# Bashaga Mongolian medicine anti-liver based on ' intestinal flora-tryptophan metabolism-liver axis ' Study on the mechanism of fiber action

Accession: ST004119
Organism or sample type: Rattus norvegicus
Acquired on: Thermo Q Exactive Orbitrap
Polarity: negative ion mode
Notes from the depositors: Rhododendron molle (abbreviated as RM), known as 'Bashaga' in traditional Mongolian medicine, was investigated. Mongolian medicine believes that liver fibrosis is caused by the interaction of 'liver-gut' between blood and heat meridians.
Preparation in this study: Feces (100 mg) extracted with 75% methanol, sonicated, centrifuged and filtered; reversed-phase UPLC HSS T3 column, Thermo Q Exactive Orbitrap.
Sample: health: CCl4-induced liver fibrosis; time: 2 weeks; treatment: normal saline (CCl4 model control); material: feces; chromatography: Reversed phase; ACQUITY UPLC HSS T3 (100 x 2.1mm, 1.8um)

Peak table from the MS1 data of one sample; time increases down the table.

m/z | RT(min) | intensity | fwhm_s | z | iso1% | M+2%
362.7143 | 4.57 | 6.3e4 | 15 | - | - | -
415.2343 | 4.57 | 5.9e4 | 11 | - | - | -
551.3037 | 4.57 | 5.5e4 | 15 | - | - | -
385.1682 | 4.57 | 5.1e4 | 20 | - | - | -
213.8826 | 4.57 | 4.9e4 | 55 | - | - | -
213.1127 | 4.57 | 4.4e4 | 11 | - | - | -
197.8166 | 4.57 | 4.1e4 | 18 | - | - | -
559.3482 | 4.57 | 3.6e4 | 20 | - | - | -
391.2491 | 4.57 | 3.5e4 | 13 | - | - | -
335.1864 | 4.57 | 3.3e4 | 15 | - | - | -
281.7937 | 4.57 | 3.1e4 | 13 | - | - | -
493.2801 | 4.57 | 3.0e4 | 13 | - | - | -
252.9161 | 4.57 | 2.9e4 | 48 | - | - | -
220.8340 | 4.57 | 2.4e4 | 22 | - | - | -
213.9161 | 4.61 | 4.1e5 | 20 | - | - | -
186.8968 | 4.61 | 3.6e5 | 39 | - | - | -
253.1444 | 4.61 | 2.7e5 | 29 | 1 | 23 | -
324.8461 | 4.61 | 1.6e5 | 13 | - | - | -
149.9121 | 4.61 | 1.6e5 | 15 | - | - | -
323.1534 | 4.61 | 8.0e4 | 11 | - | - | -
337.2020 | 4.61 | 7.9e4 | 9 | - | - | -
306.8155 | 4.61 | 7.2e4 | 15 | - | - | -
342.8440 | 4.61 | 4.9e4 | 13 | - | - | -
611.3448 | 4.61 | 4.8e4 | 15 | - | - | -
247.8921 | 4.61 | 4.5e4 | 39 | - | - | -
303.1090 | 4.61 | 4.3e4 | 35 | - | - | -
498.7837 | 4.61 | 4.3e4 | 15 | - | - | -
482.7888 | 4.61 | 4.2e4 | 15 | - | - | -
229.9156 | 4.61 | 3.7e4 | 15 | - | - | -
278.8531 | 4.61 | 3.1e4 | 13 | - | - | -
305.8606 | 4.61 | 3.1e4 | 11 | - | - | -
182.8958 | 4.61 | 2.9e4 | 20 | - | - | -
222.9130 | 4.61 | 2.3e4 | 24 | - | - | -
228.7983 | 4.61 | 2.2e4 | 31 | - | - | -
189.9308 | 4.61 | 1.8e4 | 18 | - | - | -
174.9552 | 4.64 | 3.9e5 | 152 | - | - | -
351.2176 | 4.64 | 2.3e5 | 13 | 1 | 18 | -
239.9033 | 4.64 | 2.1e5 | 18 | - | - | -
285.2071 | 4.64 | 1.4e5 | 7 | - | - | -
569.3148 | 4.64 | 8.9e4 | 18 | - | - | -
279.7966 | 4.64 | 8.8e4 | 15 | - | - | -
289.7436 | 4.64 | 7.8e4 | 26 | - | - | -
331.1555 | 4.64 | 7.3e4 | 11 | - | - | -
241.1442 | 4.64 | 7.1e4 | 13 | - | - | -
498.2500 | 4.64 | 6.4e4 | 15 | - | - | -
343.1185 | 4.64 | 6.0e4 | 18 | - | - | -
123.9008 | 4.64 | 4.2e4 | 20 | - | - | -
314.8172 | 4.64 | 4.0e4 | 11 | - | - | -
145.9297 | 4.64 | 3.9e4 | 37 | - | - | -
196.9257 | 4.64 | 3.5e4 | 11 | - | - | -
339.2173 | 4.64 | 3.4e4 | 11 | - | - | -
199.8861 | 4.64 | 3.2e4 | 11 | - | - | -
291.7406 | 4.64 | 3.2e4 | 42 | - | - | -
540.3060 | 4.64 | 3.2e4 | 29 | - | - | -
117.0180 | 4.64 | 3.0e4 | 39 | - | - | -
551.3231 | 4.64 | 2.9e4 | 20 | - | - | -
585.3096 | 4.64 | 2.9e4 | 37 | - | - | -
553.3745 | 4.64 | 2.8e4 | 37 | - | - | -
309.2071 | 4.64 | 2.7e4 | 37 | - | - | -
179.9354 | 4.64 | 2.7e4 | 57 | - | - | -
184.9015 | 4.64 | 2.6e4 | 57 | - | - | -
248.9216 | 4.64 | 2.4e4 | 31 | - | - | -
433.2954 | 4.64 | 2.4e4 | 13 | - | - | -
307.1188 | 4.68 | 2.7e5 | 7 | 1 | 21 | -
225.0553 | 4.68 | 1.3e5 | 9 | - | - | -
291.1238 | 4.68 | 1.2e5 | 11 | - | - | -
509.1454 | 4.68 | 1.1e5 | 7 | - | - | -
505.3174 | 4.68 | 1.0e5 | 26 | - | - | -
449.1852 | 4.68 | 8.6e4 | 9 | - | - | -
357.2284 | 4.68 | 7.2e4 | 11 | - | - | -
471.2761 | 4.68 | 6.1e4 | 9 | - | - | -
443.2803 | 4.68 | 4.1e4 | 22 | - | - | -
370.8390 | 4.68 | 3.0e4 | 13 | - | - | -
617.2413 | 4.68 | 2.7e4 | 20 | - | - | -
472.2454 | 4.68 | 2.7e4 | 13 | - | - | -
511.3636 | 4.68 | 1.8e4 | 22 | - | - | -
485.3272 | 4.71 | 9.9e4 | 9 | - | - | -
579.2630 | 4.71 | 9.8e4 | 9 | - | - | -
396.2155 | 4.71 | 6.9e4 | 11 | - | - | -
543.2632 | 4.71 | 4.4e4 | 15 | - | - | -
122.0347 | 4.71 | 4.0e4 | 43 | - | - | -
148.0505 | 4.71 | 3.9e4 | 37 | - | - | -
529.3203 | 4.71 | 3.0e4 | 20 | - | - | -
267.1601 | 4.75 | 4.0e5 | 9 | - | - | -
327.1812 | 4.75 | 1.1e5 | 9 | - | - | -
125.0344 | 4.75 | 4.9e4 | 18 | - | - | -
314.2418 | 4.75 | 3.6e4 | 15 | - | - | -
136.0504 | 4.75 | 3.2e4 | 15 | - | - | -
526.3208 | 4.79 | 3.4e5 | 11 | 1 | 33 | -
553.3200 | 4.79 | 2.0e5 | 13 | 1 | 33 | -
381.9599 | 4.79 | 1.2e5 | 9 | - | - | -
383.9568 | 4.79 | 1.1e5 | 9 | - | - | -
385.2054 | 4.79 | 1.0e5 | 24 | 1 | 20 | -
267.1274 | 4.79 | 7.7e4 | 9 | - | - | -
221.1178 | 4.79 | 7.6e4 | 9 | - | - | -
499.3068 | 4.79 | 5.0e4 | 13 | - | - | -
469.2610 | 4.79 | 2.4e4 | 9 | - | - | -
498.3517 | 4.79 | 2.3e4 | 18 | - | - | -
467.3129 | 4.82 | 2.2e5 | 9 | - | - | -
357.1740 | 4.82 | 2.0e5 | 11 | 1 | 16 | -
